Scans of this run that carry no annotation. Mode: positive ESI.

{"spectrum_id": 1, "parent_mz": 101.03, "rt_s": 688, "peakList": [[101.035, 8695], [101.071, 9999], [101.108, 2148]]}

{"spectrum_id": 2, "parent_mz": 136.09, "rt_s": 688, "peakList": [[107.060, 385], [108.090, 118], [109.011, 162], [109.076, 2834], [119.061, 789], [136.087, 9999]]}

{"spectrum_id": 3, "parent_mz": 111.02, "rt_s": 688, "peakList": [[102.957, 9999], [106.015, 4251]]}

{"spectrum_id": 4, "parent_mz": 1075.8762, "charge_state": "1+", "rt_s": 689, "peakList": [[171.014, 2174], [197.011, 704], [198.990, 630], [213.007, 3281], [214.985, 2995], [229.001, 9999], [232.996, 1284], [240.983, 1534], [247.011, 1927], [254.962, 697], [254.998, 727], [256.978, 632], [267.089, 687], [272.973, 439], [281.105, 2147], [283.085, 467], [297.101, 1333], [299.079, 614], [325.077, 1532], [339.092, 629], [391.303, 475], [433.298, 1244], [435.278, 476], [601.485, 5087], [769.673, 2634]]}

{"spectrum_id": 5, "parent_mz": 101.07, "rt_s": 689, "peakList": [[101.035, 3737], [101.071, 9999], [101.108, 1565]]}

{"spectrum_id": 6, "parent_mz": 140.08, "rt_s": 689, "peakList": [[116.972, 9999], [122.071, 2163], [123.092, 490], [140.082, 3452]]}

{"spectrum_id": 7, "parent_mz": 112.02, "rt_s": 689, "peakList": [[100.957, 9999]]}

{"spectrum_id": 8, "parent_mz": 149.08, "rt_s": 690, "peakList": [[105.034, 2061], [107.061, 931], [108.056, 835], [108.068, 1171], [109.064, 180], [121.029, 2347], [121.966, 248], [122.071, 4016], [131.049, 188], [132.056, 163], [140.082, 1193], [149.082, 9999]]}

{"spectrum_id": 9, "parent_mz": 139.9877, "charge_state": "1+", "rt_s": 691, "peakList": [[116.972, 9999], [122.072, 800], [123.066, 640]]}

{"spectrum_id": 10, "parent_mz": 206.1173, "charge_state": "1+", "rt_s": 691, "peakList": [[107.061, 477], [121.065, 144], [123.044, 1461], [124.087, 560], [147.080, 131], [148.087, 926], [149.060, 1126], [161.096, 370], [164.107, 274], [165.091, 853], [165.113, 848], [174.067, 116], [189.091, 1885], [189.113, 148], [206.117, 9999]]}

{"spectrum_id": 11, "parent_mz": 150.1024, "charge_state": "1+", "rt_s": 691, "peakList": [[109.076, 1474], [110.060, 336], [110.084, 1533], [123.091, 290], [133.076, 989], [150.102, 9999]]}

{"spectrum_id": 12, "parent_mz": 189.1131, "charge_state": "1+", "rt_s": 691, "peakList": [[107.061, 4704], [148.087, 6635], [189.113, 9999]]}

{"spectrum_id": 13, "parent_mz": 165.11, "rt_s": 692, "peakList": [[107.061, 2915], [124.087, 2063], [148.087, 6723], [165.113, 9999]]}

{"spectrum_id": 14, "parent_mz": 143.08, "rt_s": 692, "peakList": [[101.071, 9999], [118.967, 2759], [143.081, 737]]}

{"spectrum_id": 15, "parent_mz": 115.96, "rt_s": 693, "peakList": [[101.021, 4542], [107.073, 4457], [110.959, 9999]]}

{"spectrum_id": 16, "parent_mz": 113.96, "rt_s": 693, "peakList": [[100.006, 5175], [108.959, 1277], [113.964, 9999]]}

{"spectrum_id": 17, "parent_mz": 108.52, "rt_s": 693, "peakList": [[108.081, 9999]]}

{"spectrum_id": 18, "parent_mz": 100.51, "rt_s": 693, "peakList": [[100.076, 9999], [100.112, 3376], [100.510, 1747], [100.957, 6454]]}

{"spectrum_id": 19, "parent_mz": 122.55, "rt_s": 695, "peakList": [[100.025, 9999], [118.035, 1730]]}

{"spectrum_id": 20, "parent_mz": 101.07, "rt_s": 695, "peakList": [[100.957, 329], [100.989, 226], [101.071, 9999]]}

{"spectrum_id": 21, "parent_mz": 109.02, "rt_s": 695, "peakList": [[105.956, 9999], [107.049, 9962]]}

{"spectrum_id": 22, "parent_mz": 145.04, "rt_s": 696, "peakList": [[103.956, 1182], [104.009, 536], [121.966, 8295], [122.019, 9999]]}

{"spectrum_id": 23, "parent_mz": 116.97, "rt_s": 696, "peakList": [[100.112, 1704], [113.964, 9999], [116.973, 5190]]}

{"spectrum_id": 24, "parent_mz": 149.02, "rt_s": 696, "peakList": [[103.054, 66], [105.034, 687], [107.086, 77], [107.906, 84], [107.951, 303], [111.044, 196], [113.964, 93], [115.970, 71], [121.028, 1533], [121.040, 215], [121.101, 183], [121.966, 422], [125.961, 215], [130.967, 730], [131.049, 195], [141.969, 80], [149.023, 9999]]}

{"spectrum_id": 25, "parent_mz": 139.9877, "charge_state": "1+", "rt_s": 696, "peakList": [[111.969, 2746], [116.966, 1972], [116.972, 9999]]}

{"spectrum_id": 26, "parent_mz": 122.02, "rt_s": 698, "peakList": [[104.009, 380], [116.966, 5776], [122.019, 9999]]}

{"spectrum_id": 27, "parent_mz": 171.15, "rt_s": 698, "peakList": [[100.112, 143], [106.964, 901], [107.067, 109], [107.086, 163], [111.044, 128], [125.096, 185], [128.951, 520], [129.935, 951], [129.951, 414], [129.980, 164], [130.008, 532], [135.117, 167], [141.970, 895], [142.978, 213], [146.961, 172], [147.945, 1040], [147.989, 489], [148.018, 220], [153.127, 162], [171.149, 9999]]}

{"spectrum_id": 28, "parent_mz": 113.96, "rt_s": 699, "peakList": [[105.401, 198], [113.964, 9999]]}

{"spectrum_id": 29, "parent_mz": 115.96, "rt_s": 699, "peakList": [[102.004, 9999], [113.964, 9758]]}

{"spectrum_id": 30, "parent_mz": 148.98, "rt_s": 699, "peakList": [[105.034, 2721], [107.951, 4066], [111.044, 296], [115.970, 788], [121.029, 5076], [121.039, 742], [121.101, 607], [121.966, 1014], [125.961, 2377], [130.966, 7353], [131.049, 600], [148.977, 9999]]}

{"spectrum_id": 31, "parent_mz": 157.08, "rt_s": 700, "peakList": [[105.955, 1083], [113.964, 774], [115.964, 9999], [123.966, 969], [126.955, 7436], [133.950, 3823], [133.975, 1423], [139.112, 583], [142.978, 784], [144.966, 2466], [151.960, 1876], [157.083, 4692]]}

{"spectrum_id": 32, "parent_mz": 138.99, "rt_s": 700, "peakList": [[113.964, 3615], [115.970, 9999], [116.972, 3667], [121.028, 1455], [121.040, 752], [121.101, 570], [131.974, 792]]}

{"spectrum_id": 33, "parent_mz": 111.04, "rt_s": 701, "peakList": [[102.957, 9379], [106.015, 9999]]}

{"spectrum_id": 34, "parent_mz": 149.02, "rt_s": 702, "peakList": [[105.034, 1056], [107.951, 2234], [115.970, 579], [121.029, 1637], [121.040, 225], [121.966, 210], [125.961, 1439], [130.966, 3750], [131.049, 312], [138.986, 317], [149.023, 9999]]}

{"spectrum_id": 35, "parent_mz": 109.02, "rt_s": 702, "peakList": [[109.065, 5556], [109.076, 4687], [109.102, 9999]]}

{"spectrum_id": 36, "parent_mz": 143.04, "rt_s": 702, "peakList": [[101.071, 734], [101.950, 643], [102.013, 1398], [113.964, 1252], [114.966, 2256], [116.966, 403], [117.966, 722], [119.961, 539], [120.024, 9999], [132.977, 484]]}

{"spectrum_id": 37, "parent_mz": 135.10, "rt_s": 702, "peakList": [[105.070, 789], [107.049, 4282], [107.086, 9999], [113.964, 435], [131.173, 498]]}

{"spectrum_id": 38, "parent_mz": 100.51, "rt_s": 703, "peakList": [[100.076, 9999], [100.113, 413], [100.957, 189], [100.989, 87]]}

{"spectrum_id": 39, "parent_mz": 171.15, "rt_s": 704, "peakList": [[107.086, 164], [111.081, 218], [116.966, 170], [118.954, 249], [125.096, 198], [128.951, 302], [130.008, 435], [135.117, 199], [141.970, 1787], [142.979, 745], [147.945, 413], [147.957, 268], [148.019, 174], [153.127, 275], [156.957, 152], [171.149, 9999]]}

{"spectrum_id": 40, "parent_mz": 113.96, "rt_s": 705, "peakList": [[108.958, 170], [113.964, 9999]]}

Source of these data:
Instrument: qExactive
Sample: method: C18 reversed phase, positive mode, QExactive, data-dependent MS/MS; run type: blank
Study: Fermentation Festival Samples GNPS
